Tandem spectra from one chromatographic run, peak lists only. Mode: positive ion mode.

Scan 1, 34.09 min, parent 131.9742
ms2 = {90.904: 999, 97.010: 903, 121.966: 573, 62.930: 480, 86.097: 423, 88.005: 377, 98.008: 367, 126.924: 330, 108.914: 198, 115.964: 170, 106.015: 157, 92.011: 115, 89.002: 114, 100.025: 109, 90.948: 69, 118.035: 67, 113.964: 64, 131.974: 62, 122.019: 51, 107.013: 46, 72.938: 44}

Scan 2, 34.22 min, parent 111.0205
ms2 = {97.010: 999, 88.005: 487, 106.015: 178, 87.005: 64, 111.021: 57}

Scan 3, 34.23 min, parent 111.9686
ms2 = {98.008: 999, 89.002: 482, 88.953: 289, 70.943: 284, 106.963: 265, 107.013: 184, 97.010: 86, 92.012: 57, 88.005: 51, 111.969: 47}

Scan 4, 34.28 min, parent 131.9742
ms2 = {90.904: 999, 97.010: 541, 121.966: 433, 62.930: 384, 126.925: 285, 86.097: 282, 88.005: 259, 98.008: 221, 108.914: 207, 89.003: 140, 107.013: 101, 106.015: 92, 115.965: 75, 100.025: 68, 117.960: 52, 113.964: 40}

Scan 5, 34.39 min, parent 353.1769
ms2 = {335.166: 999, 353.176: 790, 333.151: 234, 331.137: 146, 283.114: 79, 351.163: 77, 96.982: 65, 155.091: 62, 212.189: 62, 68.942: 58}

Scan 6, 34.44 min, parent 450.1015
ms2 = {450.101: 999, 427.142: 347, 445.153: 213, 422.135: 183, 207.054: 101, 277.096: 97, 233.069: 89, 163.028: 88, 218.814: 63, 442.925: 61, 50.011: 57, 133.025: 54}

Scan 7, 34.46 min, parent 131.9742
ms2 = {97.010: 999, 90.904: 592, 98.008: 495, 121.966: 472, 62.930: 430, 86.097: 384, 88.005: 330, 106.015: 235, 126.925: 159, 108.914: 142, 89.002: 136, 115.964: 131, 107.013: 125, 100.025: 115, 117.960: 70, 118.035: 68, 79.000: 53, 116.972: 51, 72.938: 48}

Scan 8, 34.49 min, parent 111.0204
ms2 = {97.010: 999, 88.005: 529, 106.015: 196, 87.005: 66, 111.021: 65, 69.071: 44}

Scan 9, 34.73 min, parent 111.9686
ms2 = {98.008: 999, 89.002: 464, 88.953: 262, 70.943: 236, 106.963: 180, 107.013: 150, 97.010: 85, 111.969: 52, 88.005: 47}

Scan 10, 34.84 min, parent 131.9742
ms2 = {97.010: 999, 121.966: 686, 62.930: 685, 86.097: 597, 90.904: 549, 88.005: 450, 98.008: 417, 89.002: 310, 115.964: 137, 100.025: 130, 106.015: 120, 126.924: 120, 108.914: 99, 117.960: 76, 90.948: 73, 108.958: 61, 118.035: 54, 122.019: 51, 107.013: 50}

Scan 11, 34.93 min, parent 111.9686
ms2 = {98.008: 999, 89.002: 488, 88.953: 239, 70.943: 229, 107.013: 168, 106.963: 152, 97.010: 112, 111.969: 44}

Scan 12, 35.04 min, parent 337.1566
ms2 = {291.125: 999, 271.098: 416, 309.135: 247, 314.142: 237, 269.084: 153, 273.115: 138, 179.052: 101, 90.949: 85, 207.082: 81, 148.989: 77, 253.088: 65, 151.021: 65, 130.980: 56, 124.074: 52, 153.025: 47, 181.042: 47}

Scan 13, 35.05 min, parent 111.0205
ms2 = {97.010: 999, 88.005: 412, 106.015: 180, 111.021: 68, 87.005: 49}

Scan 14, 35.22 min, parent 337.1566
ms2 = {291.125: 999, 271.099: 363, 309.135: 320, 314.141: 278, 205.067: 99, 273.115: 94, 251.072: 92, 90.948: 59, 296.132: 55, 255.105: 54, 165.037: 51, 253.088: 51, 108.959: 51, 269.083: 50, 88.969: 49, 207.083: 47, 144.995: 45, 332.153: 42}

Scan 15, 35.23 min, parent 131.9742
ms2 = {90.904: 999, 97.010: 767, 121.966: 675, 62.930: 611, 86.097: 490, 98.008: 489, 88.005: 453, 89.002: 292, 126.925: 270, 108.914: 157, 106.015: 154, 100.025: 145, 107.013: 124, 118.035: 114, 115.964: 107, 116.972: 67, 72.938: 50, 117.960: 50, 90.948: 46}

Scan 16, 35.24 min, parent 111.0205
ms2 = {97.010: 999, 88.005: 463, 106.015: 199, 111.021: 75, 78.995: 53, 87.005: 41}

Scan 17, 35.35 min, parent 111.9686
ms2 = {98.008: 999, 89.002: 535, 88.953: 264, 107.013: 229, 70.943: 209, 106.963: 191, 97.010: 98, 111.968: 50, 59.931: 41}

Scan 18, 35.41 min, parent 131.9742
ms2 = {97.010: 999, 98.008: 553, 86.097: 551, 121.966: 542, 62.930: 503, 88.005: 466, 90.904: 440, 115.964: 179, 89.002: 173, 106.015: 163, 107.013: 156, 126.924: 101, 116.972: 78, 118.035: 66, 100.025: 62, 122.019: 58, 108.914: 57, 79.997: 55}

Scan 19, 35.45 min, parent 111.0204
ms2 = {97.010: 999, 88.005: 466, 106.015: 195, 111.021: 62, 87.004: 48}

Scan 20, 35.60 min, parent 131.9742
ms2 = {97.010: 999, 121.966: 606, 86.097: 537, 88.005: 503, 62.930: 502, 98.008: 481, 90.904: 347, 89.002: 255, 115.964: 171, 106.015: 150, 117.960: 116, 100.025: 109, 126.925: 86, 107.013: 83, 108.914: 75, 78.999: 49, 72.938: 48, 92.013: 43}

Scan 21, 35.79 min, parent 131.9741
ms2 = {97.010: 999, 121.966: 793, 86.097: 746, 62.930: 636, 98.008: 515, 90.904: 438, 88.005: 419, 89.002: 238, 106.015: 167, 115.964: 157, 126.925: 150, 100.025: 147, 122.019: 100, 118.036: 98, 107.013: 89, 117.960: 84, 99.004: 79, 108.914: 73, 72.938: 71, 60.045: 69, 116.973: 68, 92.011: 60, 99.042: 60, 90.948: 54, 98.893: 49, 79.997: 49, 78.920: 45}

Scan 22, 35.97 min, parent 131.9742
ms2 = {97.010: 999, 88.005: 464, 86.097: 414, 62.930: 413, 121.966: 409, 98.008: 357, 90.904: 265, 89.002: 201, 106.015: 135, 115.964: 134, 100.025: 102, 117.960: 75, 108.914: 63, 107.013: 56, 118.034: 47, 100.015: 47, 126.924: 46}

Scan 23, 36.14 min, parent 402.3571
ms2 = {283.263: 999, 402.358: 380, 212.985: 117, 358.144: 82, 166.979: 81, 194.975: 79, 315.101: 67, 71.086: 55, 57.071: 46}

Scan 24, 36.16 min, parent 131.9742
ms2 = {97.010: 999, 121.966: 644, 90.904: 622, 86.097: 614, 62.930: 612, 98.008: 435, 88.005: 374, 89.003: 210, 106.015: 170, 126.924: 159, 108.914: 150, 118.035: 137, 115.964: 129, 100.025: 107, 107.013: 92, 131.974: 63, 109.097: 47, 83.893: 47}

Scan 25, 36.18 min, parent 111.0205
ms2 = {97.010: 999, 88.005: 496, 106.015: 189, 111.021: 67, 87.004: 41}

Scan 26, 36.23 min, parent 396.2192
ms2 = {355.192: 999, 337.181: 695, 335.167: 442, 353.177: 128, 333.152: 91, 373.203: 69, 340.230: 66, 97.921: 59, 92.013: 57, 90.948: 50, 235.124: 48, 94.101: 46, 62.095: 43}

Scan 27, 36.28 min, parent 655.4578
ms2 = {355.193: 999, 337.182: 677, 655.461: 400, 335.166: 277, 353.176: 100, 333.151: 77, 373.202: 57}

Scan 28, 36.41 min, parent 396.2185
ms2 = {355.193: 999, 337.182: 712, 335.166: 280, 353.177: 118, 373.205: 97, 333.150: 88}

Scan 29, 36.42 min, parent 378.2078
ms2 = {355.192: 999, 337.182: 617, 335.166: 323, 333.151: 106, 353.177: 98, 331.134: 51}

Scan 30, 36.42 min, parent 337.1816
ms2 = {337.182: 999, 335.166: 721, 333.150: 183, 255.069: 128, 331.134: 98, 159.010: 86, 90.948: 81, 257.082: 73, 55.055: 67, 109.110: 67, 151.021: 66, 242.932: 59, 136.831: 53}

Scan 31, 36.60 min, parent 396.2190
ms2 = {355.193: 999, 337.181: 772, 335.167: 330, 373.203: 129, 333.152: 119, 353.177: 114, 172.991: 46, 332.228: 44, 269.081: 40, 175.934: 40}

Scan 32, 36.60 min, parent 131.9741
ms2 = {97.010: 999, 86.097: 663, 98.008: 647, 121.966: 628, 62.930: 522, 88.005: 510, 90.904: 452, 89.003: 233, 115.964: 219, 100.025: 196, 118.035: 168, 106.015: 163, 122.019: 141, 117.960: 133, 108.914: 122, 107.013: 104, 126.924: 85, 116.972: 73, 99.004: 66, 60.045: 52, 90.948: 49, 113.964: 44}

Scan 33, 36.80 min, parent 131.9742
ms2 = {97.010: 999, 86.097: 658, 90.904: 657, 121.966: 650, 98.008: 579, 62.930: 521, 88.005: 393, 89.002: 227, 106.015: 182, 126.925: 173, 108.914: 164, 115.964: 156, 100.025: 139, 107.013: 108, 117.959: 72, 99.003: 56, 55.935: 46, 60.046: 45, 74.069: 42, 69.070: 42}

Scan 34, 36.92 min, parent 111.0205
ms2 = {97.010: 999, 88.005: 469, 106.015: 181, 111.021: 58, 78.995: 43, 87.005: 43}

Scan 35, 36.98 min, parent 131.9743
ms2 = {97.010: 999, 90.904: 705, 86.097: 546, 121.966: 484, 98.008: 477, 88.005: 453, 62.930: 436, 89.003: 211, 126.924: 182, 106.015: 134, 108.914: 129, 115.964: 127, 100.025: 119, 118.035: 77, 107.013: 67, 116.973: 54, 92.011: 50, 108.958: 46}

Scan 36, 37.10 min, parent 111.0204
ms2 = {97.010: 999, 88.005: 500, 106.015: 213, 111.021: 71, 78.995: 50}

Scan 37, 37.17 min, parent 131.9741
ms2 = {97.010: 999, 86.097: 650, 121.966: 622, 62.930: 566, 88.005: 542, 98.008: 390, 89.002: 338, 90.904: 230, 106.015: 227, 115.964: 191, 100.025: 117, 118.035: 100, 126.925: 69, 119.953: 67, 60.045: 58}

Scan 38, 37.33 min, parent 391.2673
ms2 = {149.023: 999, 71.086: 153, 57.071: 143, 167.034: 100}

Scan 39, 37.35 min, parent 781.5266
ms2 = {781.526: 999, 92.013: 127, 170.466: 101, 681.899: 88, 289.564: 63, 224.346: 63, 133.332: 62, 59.199: 58, 80.632: 57, 102.547: 56, 76.227: 55, 83.772: 55}

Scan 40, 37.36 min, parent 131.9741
ms2 = {97.010: 999, 121.966: 634, 88.005: 571, 86.097: 546, 62.930: 498, 98.008: 471, 89.003: 241, 90.904: 196, 115.964: 172, 106.015: 166, 60.045: 127, 117.960: 95, 100.025: 94, 118.035: 83, 107.013: 56, 69.071: 53, 65.920: 48, 60.063: 46}

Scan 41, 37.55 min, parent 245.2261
ms2 = {245.225: 999, 147.117: 344, 119.085: 325, 133.101: 313, 95.086: 283, 161.132: 213, 81.071: 203, 91.055: 203, 105.070: 192, 67.055: 184, 107.086: 170, 109.101: 147, 93.070: 146, 121.101: 145, 175.148: 123, 163.148: 118, 149.132: 101, 123.117: 91, 57.071: 89, 212.101: 66, 79.055: 62}

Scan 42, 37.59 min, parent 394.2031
ms2 = {371.187: 999, 351.160: 131, 353.179: 106, 369.170: 78, 349.148: 48}

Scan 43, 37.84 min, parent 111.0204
ms2 = {97.010: 999, 88.005: 539, 69.071: 241, 106.015: 213, 111.021: 121, 78.995: 88, 55.055: 57}

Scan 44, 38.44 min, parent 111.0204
ms2 = {97.010: 999, 88.005: 493, 106.015: 206, 111.021: 72, 69.071: 71, 78.995: 49}

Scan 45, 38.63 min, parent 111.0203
ms2 = {97.010: 999, 88.005: 495, 106.015: 180, 111.021: 70, 69.071: 42, 78.995: 42}

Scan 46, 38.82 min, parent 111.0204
ms2 = {97.010: 999, 88.005: 387, 106.015: 229, 111.021: 87, 78.995: 54}

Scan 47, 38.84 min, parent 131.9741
ms2 = {97.010: 999, 98.008: 492, 88.005: 465, 86.097: 356, 121.966: 334, 62.930: 259, 106.015: 230, 89.002: 189, 115.964: 179, 90.904: 91, 117.960: 81, 116.972: 60, 100.025: 59, 107.013: 55}

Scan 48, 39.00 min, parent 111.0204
ms2 = {97.010: 999, 88.005: 446, 106.015: 220, 111.021: 81, 78.995: 60}

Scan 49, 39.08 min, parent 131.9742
ms2 = {97.010: 999, 98.008: 576, 88.005: 447, 86.097: 383, 121.966: 253, 62.930: 239, 89.002: 202, 106.015: 196, 90.904: 127, 115.964: 126, 100.014: 75, 117.960: 69, 107.013: 67, 100.025: 65, 126.924: 47, 118.035: 44, 116.972: 42}

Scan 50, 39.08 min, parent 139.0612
ms2 = {116.972: 999, 69.046: 445, 139.061: 442, 57.936: 300, 115.964: 285, 111.067: 58, 98.962: 46}

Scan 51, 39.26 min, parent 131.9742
ms2 = {97.010: 999, 86.097: 545, 62.930: 487, 121.966: 483, 88.005: 410, 98.008: 380, 106.015: 235, 115.964: 223, 89.002: 222, 90.904: 191, 100.025: 118, 118.035: 90, 107.013: 83, 121.958: 65, 116.973: 60, 126.925: 50, 115.972: 50, 106.859: 49}

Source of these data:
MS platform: Q Exactive
Sample: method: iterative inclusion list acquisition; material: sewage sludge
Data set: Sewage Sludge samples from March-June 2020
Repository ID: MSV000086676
